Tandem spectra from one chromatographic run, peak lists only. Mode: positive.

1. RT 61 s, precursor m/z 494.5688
158.9641|68;159.9672|14;203.9118|14;220.9354|20;226.9507|95
242.2857|42;270.3126|16;271.3173|18;288.9242|51;362.9237|30
410.1539|13;421.6809|14;424.8926|18;430.9185|23;431.9684|14
439.2292|16;441.8023|14;452.3817|14;463.2832|17;492.2942|17
492.5521|32;494.5663|1000

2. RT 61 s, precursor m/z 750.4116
220.9327|49;226.9457|70;234.8508|54;250.2003|56;367.8923|54
388.8380|49;628.8648|52;655.3027|52;685.6824|54;693.3431|57
695.3631|49;695.5728|54;697.3796|50;709.3792|1000;710.3864|480
711.3766|787;711.4984|63;712.3820|244;713.3894|55;747.4632|55
748.4790|49;750.4059|99

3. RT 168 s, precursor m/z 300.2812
132.9425|80;152.1134|88;155.1104|80;162.9697|227;173.0618|90
180.9787|77;209.0798|114;215.1465|80;221.1184|101;240.9896|77
245.1453|145;257.2498|104;258.9647|106;261.0089|79;262.0968|100
263.7362|98;280.1599|108;283.1748|80;285.1466|84;298.1374|116
298.2495|98;300.2781|1000

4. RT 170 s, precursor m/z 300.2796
95.0858|36;123.0416|36;139.0768|36;140.1451|163;152.9958|40
178.9895|37;190.9217|41;198.0854|37;208.1771|42;221.1162|62
240.9882|58;243.0959|36;249.7724|42;256.9954|36;260.0899|46
263.1675|49;264.2340|75;277.0018|37;283.2039|40;291.9450|36
298.1396|50;300.2782|1000

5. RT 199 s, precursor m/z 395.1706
109.0998|87;118.0790|103;120.9401|83;136.0536|87;172.0159|107
183.0716|81;201.1276|116;240.1907|93;250.9847|83;251.0604|112
255.0622|108;260.1122|93;261.0810|183;311.2213|87;330.2419|85
331.1974|75;335.1390|87;339.0928|118;354.2180|87;362.1921|97
393.1678|179;395.1667|1000

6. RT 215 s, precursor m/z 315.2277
96.9971|85;133.0984|80;141.0716|83;149.0592|92;159.0738|89
159.1115|85;162.9757|124;170.1130|80;173.1270|81;185.1279|75
193.1211|81;194.1220|83;207.1387|75;233.1159|282;237.0762|81
242.0573|86;245.9339|78;269.0925|307;279.1571|249;299.2013|122
313.2046|168;315.2265|1000

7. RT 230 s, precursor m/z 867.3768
131.0514|58;225.0936|40;276.1644|45;343.0737|38;392.1258|39
437.1925|89;438.2031|71;451.0450|44;451.1549|57;453.0931|43
453.1664|1000;454.1706|224;454.2255|39;455.1695|178;461.1096|38
702.2444|40;729.3730|47;738.9340|38;758.8458|45;782.2697|40
805.1571|44;818.7450|37

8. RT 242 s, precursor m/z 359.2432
152.0075|82;166.9375|59;170.1128|62;183.0296|60;198.1438|68
221.1306|71;245.9337|73;278.8195|57;279.1819|65;279.2051|93
283.1364|76;286.9097|89;288.9190|60;291.9172|55;296.1867|55
298.9229|79;299.1948|57;321.1296|73;340.0386|70;357.1453|70
357.2028|275;359.2404|1000

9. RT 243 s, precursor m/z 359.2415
113.0599|53;120.1032|65;158.9694|74;165.1706|49;185.1008|59
220.9276|89;245.9651|54;250.0900|54;278.1455|69;279.1920|54
281.1342|54;288.9192|110;292.8057|49;298.9781|50;300.9187|69
303.1299|53;317.0237|64;320.9195|70;343.9661|53;356.9011|50
357.1934|154;359.2389|1000

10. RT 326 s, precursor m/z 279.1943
57.0638|94;117.0690|64;121.0998|72;128.9568|66;161.0959|63
162.9733|66;168.1071|84;176.0063|63;179.0505|72;180.0559|70
209.1255|66;213.9246|64;216.8895|79;220.9324|66;222.0165|67
233.0697|64;241.2343|63;261.0856|69;266.0323|70;274.9714|75
277.2172|169;279.1942|1000

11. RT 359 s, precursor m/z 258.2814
120.0813|58;135.0409|60;146.1058|68;165.1653|68;183.0862|95
187.0581|57;189.1709|61;197.8834|57;207.1901|80;216.1602|81
219.9336|66;238.1007|75;239.1522|80;256.3013|158;258.2787|1000

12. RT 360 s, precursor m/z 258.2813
118.0249|58;133.0885|67;134.1060|59;134.9809|53;137.1375|68
151.1096|64;165.1246|49;188.0940|55;199.0106|48;213.0407|53
219.0591|74;219.1110|57;239.1923|59;240.0642|63;240.2678|92
241.2776|49;247.0275|46;256.0644|45;256.1172|51;256.2629|89
256.2997|152;258.2806|1000

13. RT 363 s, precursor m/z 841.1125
140.0602|60;228.2217|62;263.7263|62;285.1039|331;286.1016|63
359.1081|60;372.1570|64;380.0733|62;395.0717|469;396.0765|63
397.0725|309;398.0684|175;399.0828|59;431.0479|1000;432.0480|293
433.0442|854;434.0453|283;434.6695|62;435.0371|293;437.0475|170
463.2061|57;484.7831|69

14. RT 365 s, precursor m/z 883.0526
221.9811|103;250.0020|98;263.1207|267;270.0239|132;272.9884|105
325.0438|1000;326.0451|188;327.0389|566;328.0420|171;343.0523|158
344.0512|118;353.0499|278;354.0584|182;355.0540|120;363.0190|122
365.0536|156;435.0141|137;437.0074|182;879.0399|184;880.0449|120
881.0494|329;883.0408|393

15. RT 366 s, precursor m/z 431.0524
95.0856|26;140.0510|84;182.9301|33;226.9493|45;263.1235|46
265.9608|29;266.1166|25;283.2403|24;285.1034|281;286.1071|63
321.0829|62;388.9002|26;390.7038|24;390.8651|28;395.0724|704
395.2014|24;396.0776|112;397.0694|388;398.0704|112;402.1117|24
418.2747|24;431.0486|1000

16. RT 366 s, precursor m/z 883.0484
140.0522|126;257.0014|79;263.1192|247;325.0432|1000;326.0465|185
327.0408|532;328.0383|189;329.0420|93;343.0539|198;345.0493|184
346.2582|79;353.0507|237;355.0482|139;361.0179|137;363.0121|88
435.0106|81;437.0063|180;678.7365|76;880.0815|93;880.1682|76
881.0394|370;883.0466|337

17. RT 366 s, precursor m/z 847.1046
263.1187|67;285.1040|354;286.1086|77;287.0982|37;321.0757|46
361.0791|30;390.8022|32;395.0708|117;396.0717|59;397.0697|311
398.0761|119;399.0661|100;400.0701|40;431.0474|248;432.0531|79
433.0461|1000;434.0477|423;434.2640|57;435.0417|908;435.2905|30
436.0468|219;437.0427|142

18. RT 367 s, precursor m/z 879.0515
263.1223|280;281.0273|108;325.0431|1000;326.0446|337;326.7355|108
327.0423|408;328.0437|116;343.0568|161;345.0516|169;353.0521|314
354.0527|184;355.0453|135;356.0555|173;363.0189|137;363.0598|145
365.0648|94;399.0406|165;435.0084|220;436.0121|100;437.0067|167
453.0236|149;815.5068|94

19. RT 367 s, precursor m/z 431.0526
124.0325|15;140.0510|48;166.0978|13;199.1678|11;201.2209|12
226.9521|28;263.1205|43;264.1229|15;285.1024|193;286.1055|26
321.0803|35;323.0778|17;350.6831|11;390.7243|13;395.0721|464
396.0750|84;397.0703|221;398.0706|62;399.0629|31;413.1942|11
421.1697|11;431.0477|1000

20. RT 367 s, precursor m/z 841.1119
263.1217|58;264.1212|26;285.1036|232;286.1055|28;287.1003|20
321.0813|11;395.0721|416;396.0730|72;397.0691|216;398.0751|32
399.0636|55;400.0697|17;431.0495|1000;432.0505|162;433.0461|883
434.0498|243;435.0417|258;436.0447|44;437.0394|24;474.0682|12
841.1082|11

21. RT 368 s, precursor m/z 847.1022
263.1225|41;285.1031|190;286.1032|46;287.0966|73;392.6970|26
395.0714|130;396.0814|59;397.0699|450;398.0686|112;399.0679|68
401.0619|31;431.0472|267;432.0538|85;433.0446|1000;434.0490|200
435.0412|742;435.1248|25;436.0494|197;437.0402|134;438.0382|36
509.8662|25;725.7110|23

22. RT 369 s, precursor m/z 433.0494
63.0241|22;140.0547|79;143.1402|22;194.1023|23;236.8491|20
263.1252|66;264.1231|25;285.1031|179;321.0781|43;322.0752|35
323.0805|20;346.7395|20;356.9005|22;359.0846|22;365.2203|22
395.0721|538;396.0748|103;397.0671|228;398.0744|64;399.0634|119
431.0475|521;433.0448|1000

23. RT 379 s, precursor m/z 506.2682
127.0385|66;146.0963|69;163.9351|78;164.1066|87;165.1145|95
166.0910|99;192.1021|122;209.1286|99;210.1054|76;228.0744|68
232.0925|66;287.2203|68;296.1940|66;321.2371|76;350.8926|73
359.9534|99;383.1604|68;400.2784|82;451.2267|83;482.1880|73
504.2725|82;506.2638|1000

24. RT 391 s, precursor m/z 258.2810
132.9837|35;167.0407|46;179.1146|40;181.1232|32;189.1684|43
191.0784|37;192.0646|34;199.0473|51;200.9245|48;217.1653|43
219.0641|52;223.9812|45;226.0082|45;239.1432|43;240.2710|35
245.1731|50;245.9310|40;256.1938|43;256.2302|32;256.2652|40
256.3194|42;258.2794|1000

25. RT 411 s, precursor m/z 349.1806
128.9343|36;149.1285|33;154.0290|39;162.9708|45;166.9996|34
215.1025|72;226.1819|41;227.0717|39;238.2253|48;243.2144|39
248.9019|34;254.2477|37;261.2178|38;268.2804|38;270.3119|42
275.0773|44;277.8770|50;292.2613|45;294.8529|61;347.1419|40
347.1690|44;349.1785|1000

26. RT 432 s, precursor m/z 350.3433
105.0717|76;123.1235|80;125.0990|90;141.1263|64;145.0999|87
148.0007|83;160.1277|62;182.1481|71;194.8746|113;210.2038|71
210.9143|94;212.2025|65;217.0806|64;255.2471|69;258.0881|120
298.1019|83;308.8705|76;322.3944|71;347.2436|94;348.1629|67
348.2861|126;350.3421|1000

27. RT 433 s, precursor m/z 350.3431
121.1022|74;124.1235|67;151.0670|60;161.0607|105;174.0318|69
212.1992|154;214.1786|78;222.1858|78;228.2008|81;237.1224|71
253.2127|64;255.2500|81;263.2417|71;266.2469|81;279.9610|85
297.1985|62;328.9270|67;329.2880|79;348.1389|76;348.2839|119
348.3264|48;350.3408|1000

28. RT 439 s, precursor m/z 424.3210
158.9660|109;159.1216|61;165.1682|77;210.9660|78;216.9221|67
239.1494|58;266.9682|59;275.0343|58;282.0929|75;288.9259|133
326.8978|71;339.1845|56;345.2261|56;348.8261|55;349.1719|78
354.1656|59;382.9617|97;384.6773|61;390.1301|75;405.2191|61
422.2995|438;424.3183|1000

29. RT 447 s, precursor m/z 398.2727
108.0857|45;122.0955|82;124.8986|37;151.1110|36;159.1188|40
163.1207|36;165.1580|40;176.0223|44;180.1148|47;189.9192|36
218.1930|35;225.0160|40;241.1974|38;261.2274|37;279.2304|55
287.9021|39;327.9357|45;328.8006|38;338.4153|37;380.2830|45
396.2511|36;398.2705|1000

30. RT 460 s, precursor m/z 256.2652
97.0501|35;97.1011|29;103.9282|41;107.0866|28;109.1186|29
116.1151|37;135.1152|29;137.0958|27;195.9102|22;214.9188|28
220.2175|28;229.0375|33;231.0358|26;235.9135|25;238.2486|28
256.2648|1000

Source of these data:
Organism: Cyanobacteria
MS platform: maXis
Preparation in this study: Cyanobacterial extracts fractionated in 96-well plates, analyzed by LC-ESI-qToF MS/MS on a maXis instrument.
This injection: method: LC-ESI-qToF MS/MS, maXis
Dataset: Cyanobacteria
